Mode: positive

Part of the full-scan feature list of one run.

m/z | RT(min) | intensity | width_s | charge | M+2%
509.395 | 14.10 | 1.6e1 | 9 | - | -
584.464 | 14.10 | 1.5e1 | 20 | - | -
372.093 | 14.10 | 1.4e1 | 6 | - | -
171.152 | 14.10 | 7.1e0 | 7 | - | -
496.427 | 14.11 | 2.3e1 | 8 | - | -
465.123 | 14.11 | 1.7e1 | 4 | - | -
187.922 | 14.11 | 1.6e1 | 8 | - | -
223.985 | 14.13 | 2.1e1 | 16 | - | -
466.398 | 14.13 | 1.9e1 | 12 | - | -
495.175 | 14.13 | 1.8e1 | 10 | - | -
509.405 | 14.13 | 1.6e1 | 9 | - | -
338.336 | 14.13 | 1.0e1 | 7 | - | -
291.890 | 14.15 | 2.3e1 | 17 | - | -
244.882 | 14.15 | 1.6e1 | 5 | - | -
422.371 | 14.15 | 1.6e1 | 14 | - | -
352.317 | 14.15 | 1.3e1 | 8 | - | -
730.561 | 14.17 | 2.0e1 | 7 | - | -
183.962 | 14.17 | 1.9e1 | 11 | - | -
540.437 | 14.18 | 1.7e1 | 5 | - | -
170.098 | 14.18 | 9.1e0 | 9 | - | -
443.333 | 14.18 | 9.1e0 | 9 | - | -
716.544 | 14.20 | 1.6e1 | 10 | - | -
102.092 | 14.20 | 1.6e1 | 14 | - | -
128.030 | 14.20 | 1.2e1 | 18 | - | -
133.931 | 14.20 | 1.1e1 | 30 | - | -
185.924 | 14.20 | 1.1e1 | 18 | - | -
659.518 | 14.22 | 2.7e1 | 10 | - | -
571.466 | 14.22 | 2.5e1 | 16 | - | -
298.075 | 14.22 | 8.1e0 | 6 | - | -
153.955 | 14.22 | 4.1e0 | 7 | - | -
137.961 | 14.25 | 1.2e1 | 8 | - | -
158.959 | 14.25 | 1.1e1 | 20 | - | -
100.957 | 14.27 | 2.2e1 | 24 | - | -
112.516 | 14.27 | 1.3e1 | 9 | - | -
113.015 | 14.27 | 1.2e1 | 10 | - | -
154.965 | 14.27 | 8.1e0 | 16 | - | -
550.433 | 14.27 | 7.1e0 | 7 | - | -
149.017 | 14.28 | 9.2e0 | 7 | - | -
571.455 | 14.30 | 2.5e1 | 9 | - | -
282.280 | 14.30 | 1.2e1 | 19 | - | -
185.922 | 14.30 | 1.0e1 | 5 | - | -
284.909 | 14.30 | 9.6e0 | 11 | - | -
746.562 | 14.32 | 2.2e1 | 10 | - | -
394.338 | 14.32 | 8.1e0 | 8 | - | -
100.385 | 14.32 | 4.9e0 | 11 | - | -
540.442 | 14.34 | 2.0e1 | 12 | - | -
483.413 | 14.34 | 1.6e1 | 7 | - | -
703.546 | 14.35 | 1.7e1 | 9 | - | -
396.332 | 14.35 | 1.5e1 | 8 | - | -
554.451 | 14.35 | 1.3e1 | 11 | - | -
509.402 | 14.35 | 1.2e1 | 8 | - | -
616.483 | 14.35 | 8.3e0 | 7 | - | -
510.431 | 14.37 | 1.6e1 | 15 | - | -
103.960 | 14.37 | 1.3e1 | 15 | - | -
146.953 | 14.37 | 7.1e0 | 5 | - | -
100.330 | 14.37 | 6.2e0 | 8 | - | -
747.552 | 14.39 | 1.3e1 | 5 | - | -
283.262 | 14.39 | 1.3e1 | 5 | - | -
496.418 | 14.40 | 2.3e1 | 6 | - | -
498.390 | 14.40 | 1.1e1 | 11 | - | -
137.964 | 14.42 | 2.1e1 | 8 | - | -
187.926 | 14.42 | 1.4e1 | 7 | - | -
106.906 | 14.42 | 1.0e1 | 14 | - | -
267.263 | 14.42 | 1.0e1 | 6 | - | -
443.326 | 14.42 | 1.0e1 | 7 | - | -
641.474 | 14.42 | 9.1e0 | 12 | - | -
109.515 | 14.42 | 7.1e0 | 10 | - | -
371.319 | 14.42 | 7.1e0 | 8 | - | -
245.877 | 14.44 | 3.0e1 | 6 | - | -
452.389 | 14.44 | 2.8e1 | 9 | - | -
408.358 | 14.44 | 1.8e1 | 6 | - | -
378.346 | 14.44 | 1.0e1 | 12 | - | -
112.520 | 14.44 | 1.0e1 | 9 | - | -
135.974 | 14.45 | 1.3e1 | 5 | - | -
102.126 | 14.45 | 1.0e1 | 16 | - | -
293.885 | 14.45 | 8.1e0 | 12 | - | -
223.989 | 14.47 | 2.4e1 | 12 | - | -
100.076 | 14.47 | 8.1e0 | 13 | - | -
453.404 | 14.49 | 9.5e0 | 12 | - | -
659.515 | 14.51 | 2.2e1 | 5 | - | -
392.272 | 14.51 | 1.4e1 | 6 | - | -
616.486 | 14.52 | 1.2e1 | 7 | - | -
185.923 | 14.52 | 1.1e1 | 10 | - | -
181.923 | 14.52 | 7.1e0 | 9 | - | -
142.991 | 14.54 | 1.8e1 | 19 | - | -
113.015 | 14.54 | 1.7e1 | 11 | - | -
252.857 | 14.54 | 1.2e1 | 21 | - | -
171.153 | 14.54 | 1.1e1 | 9 | - | -
282.273 | 14.54 | 9.1e0 | 7 | - | -
144.959 | 14.54 | 8.7e0 | 8 | - | -
597.449 | 14.56 | 1.3e1 | 9 | - | -
102.009 | 14.56 | 7.3e0 | 14 | - | -
147.936 | 14.57 | 3.0e1 | 16 | - | -
108.906 | 14.59 | 1.2e1 | 12 | - | -
482.402 | 14.61 | 3.1e1 | 23 | - | -
571.452 | 14.61 | 2.1e1 | 7 | - | -
338.341 | 14.61 | 2.0e1 | 21 | - | -
106.904 | 14.62 | 9.1e0 | 13 | - | -
133.972 | 14.64 | 2.7e1 | 11 | - | -
172.983 | 14.64 | 1.3e1 | 10 | - | -
247.879 | 14.64 | 9.1e0 | 11 | - | -
137.964 | 14.64 | 8.1e0 | 7 | - | -
484.386 | 14.66 | 1.1e1 | 14 | - | -
328.274 | 14.66 | 7.1e0 | 8 | - | -
284.906 | 14.68 | 1.1e1 | 8 | - | -
186.982 | 14.69 | 2.0e1 | 10 | - | -
408.360 | 14.69 | 1.2e1 | 7 | - | -
177.052 | 14.69 | 7.8e0 | 9 | - | -
135.932 | 14.69 | 6.1e0 | 8 | - | -
241.884 | 14.71 | 2.6e1 | 14 | - | -
133.976 | 14.73 | 2.2e1 | 7 | - | -
179.070 | 14.73 | 1.0e1 | 22 | - | -
422.376 | 14.73 | 1.0e1 | 14 | - | -
715.198 | 14.74 | 1.5e1 | 27 | - | -
133.930 | 14.74 | 1.1e1 | 19 | - | -
102.507 | 14.74 | 9.8e0 | 7 | - | -
102.008 | 14.76 | 8.1e0 | 7 | - | -
377.327 | 14.76 | 8.1e0 | 10 | - | -
112.518 | 14.76 | 7.1e0 | 8 | - | -
236.166 | 14.76 | 5.1e0 | 13 | - | -
139.990 | 14.78 | 2.8e1 | 10 | - | -
172.989 | 14.78 | 1.1e1 | 12 | - | -
171.146 | 14.78 | 1.0e1 | 8 | - | -
240.889 | 14.78 | 7.1e0 | 8 | - | -
128.959 | 14.78 | 5.1e0 | 12 | - | -
570.461 | 14.79 | 2.8e1 | 13 | - | -
153.129 | 14.81 | 1.2e1 | 13 | - | -
281.044 | 14.83 | 8.1e0 | 20 | - | -
102.124 | 14.85 | 1.1e1 | 17 | - | -
391.278 | 14.86 | 2.2e1 | 11 | - | -
100.078 | 14.86 | 6.1e0 | 8 | - | -
267.266 | 14.88 | 1.3e1 | 9 | - | -
468.370 | 14.88 | 1.1e1 | 7 | - | -
187.921 | 14.88 | 9.1e0 | 12 | - | -
509.398 | 14.88 | 7.1e0 | 7 | - | -
484.389 | 14.90 | 1.3e1 | 7 | - | -
128.031 | 14.91 | 1.5e1 | 24 | - | -
201.972 | 14.91 | 5.2e0 | 6 | - | -
702.537 | 14.93 | 2.2e1 | 17 | - | -
571.456 | 14.93 | 1.6e1 | 18 | - | -
466.412 | 14.93 | 8.1e0 | 6 | - | -
133.972 | 14.95 | 2.1e1 | 11 | - | -
108.905 | 14.95 | 1.6e1 | 11 | - | -
438.380 | 14.95 | 1.5e1 | 11 | - | -
241.883 | 14.96 | 2.7e1 | 8 | - | -
244.885 | 14.96 | 2.0e1 | 8 | - | -
496.426 | 14.96 | 1.8e1 | 6 | - | -
185.928 | 14.96 | 6.1e0 | 7 | - | -
223.990 | 14.98 | 2.4e1 | 12 | - | -
246.876 | 14.98 | 1.8e1 | 8 | - | -
171.150 | 14.98 | 1.7e1 | 8 | - | -
286.906 | 14.98 | 1.2e1 | 16 | - | -
483.411 | 14.98 | 1.1e1 | 8 | - | -
454.373 | 14.98 | 8.1e0 | 8 | - | -
176.957 | 14.98 | 5.1e0 | 8 | - | -
100.960 | 15.00 | 2.4e1 | 8 | - | -
183.958 | 15.00 | 1.4e1 | 8 | - | -
105.956 | 15.00 | 6.1e0 | 6 | - | -
112.519 | 15.02 | 1.3e1 | 8 | - | -
133.934 | 15.02 | 9.2e0 | 9 | - | -
242.887 | 15.02 | 6.1e0 | 10 | - | -
114.960 | 15.03 | 1.2e1 | 21 | - | -
790.605 | 15.03 | 9.1e0 | 7 | - | -
100.923 | 15.03 | 8.1e0 | 8 | - | -
144.983 | 15.05 | 1.7e1 | 7 | - | -
109.512 | 15.05 | 7.1e0 | 5 | - | -
250.853 | 15.05 | 4.1e0 | 7 | - | -
137.964 | 15.07 | 1.9e1 | 15 | - | -
100.070 | 15.07 | 1.6e1 | 8 | - | -
339.353 | 15.07 | 1.1e1 | 12 | - | -
619.440 | 15.07 | 8.1e0 | 7 | - | -
496.413 | 15.08 | 1.2e1 | 15 | - | -
172.982 | 15.08 | 1.1e1 | 6 | - | -
118.958 | 15.08 | 7.1e0 | 12 | - | -
261.886 | 15.08 | 7.1e0 | 13 | - | -
187.929 | 15.10 | 1.2e1 | 15 | - | -
108.906 | 15.10 | 1.2e1 | 5 | - | -
313.909 | 15.10 | 1.1e1 | 5 | - | -
100.835 | 15.10 | 7.1e0 | 8 | - | -
171.148 | 15.12 | 1.0e1 | 8 | - | -
343.805 | 15.12 | 8.4e0 | 12 | - | -
315.812 | 15.12 | 7.1e0 | 8 | - | -
703.550 | 15.13 | 1.3e1 | 8 | - | -
483.394 | 15.13 | 7.1e0 | 6 | - | -
103.958 | 15.15 | 2.8e1 | 40 | - | -
716.189 | 15.15 | 1.2e1 | 9 | - | -
236.171 | 15.15 | 1.1e1 | 16 | - | -
105.953 | 15.15 | 5.1e0 | 7 | - | -
241.885 | 15.17 | 2.6e1 | 17 | - | -
270.273 | 15.17 | 1.7e1 | 11 | - | -
352.303 | 15.17 | 1.2e1 | 8 | - | -
158.961 | 15.17 | 1.2e1 | 9 | - | -
133.927 | 15.17 | 1.0e1 | 14 | - | -
291.248 | 15.17 | 7.1e0 | 31 | - | -
391.287 | 15.19 | 2.7e1 | 15 | - | -
715.202 | 15.19 | 2.2e1 | 15 | - | -
270.279 | 15.19 | 1.7e1 | 11 | - | -
172.987 | 15.19 | 1.6e1 | 5 | - | -
747.573 | 15.19 | 7.1e0 | 7 | - | -
112.518 | 15.20 | 2.3e1 | 7 | - | -
